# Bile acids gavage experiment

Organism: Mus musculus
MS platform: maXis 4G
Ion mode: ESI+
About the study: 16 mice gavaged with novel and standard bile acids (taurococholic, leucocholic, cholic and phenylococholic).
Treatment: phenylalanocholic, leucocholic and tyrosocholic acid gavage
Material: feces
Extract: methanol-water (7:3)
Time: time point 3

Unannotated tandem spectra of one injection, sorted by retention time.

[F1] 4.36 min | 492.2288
BEGIN PEAKS
(85.032,13.62)
(86.101,20.80)
(116.073,14.34)
(120.084,100.00)
(144.104,9.32)
(184.080,10.04)
(187.116,9.64)
(293.207,11.79)
(410.249,9.72)
(490.330,12.03)
END PEAKS

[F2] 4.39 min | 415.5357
BEGIN PEAKS
(136.082,62.01)
(228.160,50.44)
(242.170,55.18)
(259.201,72.41)
(319.216,100.00)
(335.224,61.43)
(364.282,50.15)
(381.312,94.68)
(382.289,83.11)
(399.323,79.25)
END PEAKS

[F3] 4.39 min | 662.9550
BEGIN PEAKS
(86.102,10.61)
(116.072,10.71)
(159.090,8.84)
(229.152,8.59)
(263.138,28.83)
(264.146,10.41)
(302.146,100.00)
(303.154,27.69)
(381.234,14.20)
(528.308,10.50)
END PEAKS

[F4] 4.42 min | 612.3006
BEGIN PEAKS
(120.084,4.27)
(136.079,1.94)
(210.077,10.49)
(217.136,3.05)
(263.139,3.53)
(277.195,1.96)
(313.115,1.86)
(323.163,2.18)
(610.282,2.44)
(612.302,100.00)
END PEAKS

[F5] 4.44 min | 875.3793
BEGIN PEAKS
(175.122,6.96)
(177.057,8.46)
(193.089,7.14)
(215.145,8.75)
(285.136,5.47)
(353.103,6.79)
(374.242,5.18)
(447.290,6.04)
(479.237,6.38)
(875.385,100.00)
END PEAKS

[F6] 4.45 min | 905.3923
BEGIN PEAKS
(229.152,2.08)
(244.130,2.10)
(343.171,1.74)
(374.244,3.28)
(461.670,1.43)
(463.177,1.80)
(482.213,2.38)
(593.322,1.87)
(903.386,2.19)
(905.394,100.00)
END PEAKS

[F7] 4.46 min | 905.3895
BEGIN PEAKS
(159.097,2.83)
(245.129,5.76)
(386.109,3.50)
(441.195,3.15)
(460.241,2.72)
(511.286,2.83)
(574.245,2.80)
(665.510,3.82)
(903.409,2.88)
(905.395,100.00)
END PEAKS

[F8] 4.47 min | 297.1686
BEGIN PEAKS
(96.084,17.15)
(110.065,13.75)
(124.079,58.25)
(125.086,15.15)
(211.128,14.94)
(225.139,26.07)
(271.144,14.15)
(283.148,21.67)
(285.158,100.00)
(286.164,24.78)
END PEAKS

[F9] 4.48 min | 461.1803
BEGIN PEAKS
(116.076,50.88)
(120.084,100.00)
(121.090,9.79)
(170.118,52.25)
(198.113,12.03)
(228.047,13.40)
(263.140,43.95)
(369.061,33.18)
(387.073,46.95)
(459.283,22.38)
END PEAKS

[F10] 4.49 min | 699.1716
BEGIN PEAKS
(120.080,10.06)
(180.104,8.09)
(353.097,8.48)
(369.061,94.48)
(370.063,18.03)
(371.073,10.06)
(387.073,100.00)
(388.075,39.87)
(389.082,14.81)
(405.112,18.29)
END PEAKS

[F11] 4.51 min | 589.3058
BEGIN PEAKS
(343.163,100.00)
(344.170,26.12)
(466.233,6.30)
(467.240,5.87)
(589.313,4.83)
END PEAKS

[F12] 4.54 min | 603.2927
BEGIN PEAKS
(116.074,13.56)
(120.082,24.43)
(200.090,14.48)
(227.100,15.54)
(228.092,14.42)
(263.137,29.30)
(295.170,12.24)
(313.174,100.00)
(314.176,18.04)
(341.169,21.20)
END PEAKS

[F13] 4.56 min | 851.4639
BEGIN PEAKS
(120.085,17.47)
(169.093,17.99)
(177.054,12.71)
(282.182,43.24)
(292.127,16.66)
(323.092,10.13)
(413.274,100.00)
(607.291,13.07)
(720.369,13.95)
(807.989,19.46)
END PEAKS

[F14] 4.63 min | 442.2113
BEGIN PEAKS
(145.032,16.50)
(159.095,10.41)
(177.056,100.00)
(178.057,23.29)
(228.052,11.99)
(256.043,10.35)
(265.157,13.64)
(309.087,12.94)
(323.087,10.89)
(439.179,16.24)
END PEAKS

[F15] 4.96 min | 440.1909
BEGIN PEAKS
(145.031,42.85)
(149.062,10.66)
(175.114,4.84)
(177.056,100.00)
(178.057,12.39)
(305.133,4.68)
(308.070,6.37)
(325.104,7.51)
(327.236,4.52)
(351.079,9.64)
END PEAKS

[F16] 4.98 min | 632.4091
BEGIN PEAKS
(159.117,7.14)
(337.244,5.53)
(355.261,100.00)
(356.263,21.22)
(373.272,56.20)
(374.274,6.34)
(431.275,55.27)
(432.283,16.27)
(465.264,7.07)
(632.413,22.85)
END PEAKS

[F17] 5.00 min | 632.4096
BEGIN PEAKS
(337.248,7.64)
(343.254,6.78)
(355.261,100.00)
(356.264,32.84)
(373.268,75.24)
(374.270,12.52)
(431.272,66.36)
(432.274,12.15)
(463.242,9.34)
(465.245,10.30)
END PEAKS

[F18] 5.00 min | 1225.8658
BEGIN PEAKS
(355.260,40.60)
(356.264,13.94)
(373.270,100.00)
(374.276,32.23)
(391.282,41.06)
(392.285,12.65)
(409.290,10.65)
(799.564,5.24)
(817.582,14.60)
(818.581,8.08)
END PEAKS

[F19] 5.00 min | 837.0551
BEGIN PEAKS
(355.261,7.45)
(373.272,11.04)
(374.274,4.38)
(426.317,4.36)
(429.259,10.26)
(431.274,100.00)
(432.277,20.80)
(449.281,5.45)
END PEAKS

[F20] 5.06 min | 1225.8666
BEGIN PEAKS
(355.261,23.68)
(356.262,5.75)
(373.271,100.00)
(374.273,26.61)
(391.280,27.59)
(392.284,6.54)
(817.582,12.21)
(818.588,6.34)
END PEAKS

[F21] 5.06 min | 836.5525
BEGIN PEAKS
(355.259,6.51)
(373.272,16.17)
(429.258,32.91)
(430.259,7.24)
(431.274,100.00)
(432.278,16.24)
(447.267,11.50)
(449.283,4.37)
END PEAKS

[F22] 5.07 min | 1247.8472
BEGIN PEAKS
(429.260,65.77)
(430.260,24.93)
(431.273,100.00)
(432.278,19.25)
(447.272,15.84)
(835.532,15.80)
(836.540,14.20)
(837.546,44.04)
(838.552,21.79)
(839.556,16.71)
END PEAKS

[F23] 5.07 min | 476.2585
BEGIN PEAKS
(353.245,25.81)
(355.260,100.00)
(356.265,25.59)
(371.253,19.15)
(373.271,28.71)
(432.277,24.43)
(445.221,52.05)
(446.225,17.33)
(463.236,36.62)
(465.246,21.36)
END PEAKS

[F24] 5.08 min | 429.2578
BEGIN PEAKS
(105.073,13.33)
(107.089,6.10)
(135.122,7.31)
(159.116,9.80)
(173.133,5.91)
(353.242,5.83)
(355.253,8.78)
(409.200,6.02)
(427.216,8.01)
(429.258,100.00)
END PEAKS

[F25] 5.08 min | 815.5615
BEGIN PEAKS
(271.167,18.85)
(335.234,18.69)
(353.246,89.16)
(354.251,21.09)
(355.261,100.00)
(356.262,27.93)
(371.257,39.94)
(373.271,85.16)
(374.280,18.20)
(389.266,43.48)
END PEAKS

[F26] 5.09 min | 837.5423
BEGIN PEAKS
(379.289,4.27)
(389.268,4.04)
(429.261,100.00)
(430.264,21.42)
(431.275,69.24)
(432.277,11.96)
(447.269,21.42)
(448.273,5.93)
END PEAKS

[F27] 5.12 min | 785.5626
BEGIN PEAKS
(116.076,6.08)
(273.187,6.40)
(344.267,4.90)
(361.281,54.00)
(362.284,11.01)
(379.292,100.00)
(380.297,29.71)
END PEAKS

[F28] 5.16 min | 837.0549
BEGIN PEAKS
(431.274,100.00)
(432.278,17.94)
(632.411,19.18)
(632.913,15.39)
(633.414,6.50)
END PEAKS

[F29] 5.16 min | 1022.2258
BEGIN PEAKS
(355.262,9.91)
(373.272,48.63)
(374.276,14.32)
(391.282,100.00)
(392.286,28.25)
(393.287,5.20)
(817.581,58.35)
(818.583,29.83)
(819.587,7.98)
END PEAKS

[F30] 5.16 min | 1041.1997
BEGIN PEAKS
(373.270,11.93)
(391.280,18.02)
(632.412,100.00)
(632.911,78.91)
(633.419,27.34)
(633.917,12.36)
(836.558,55.13)
(837.056,52.39)
(837.559,29.03)
(838.058,12.34)
END PEAKS
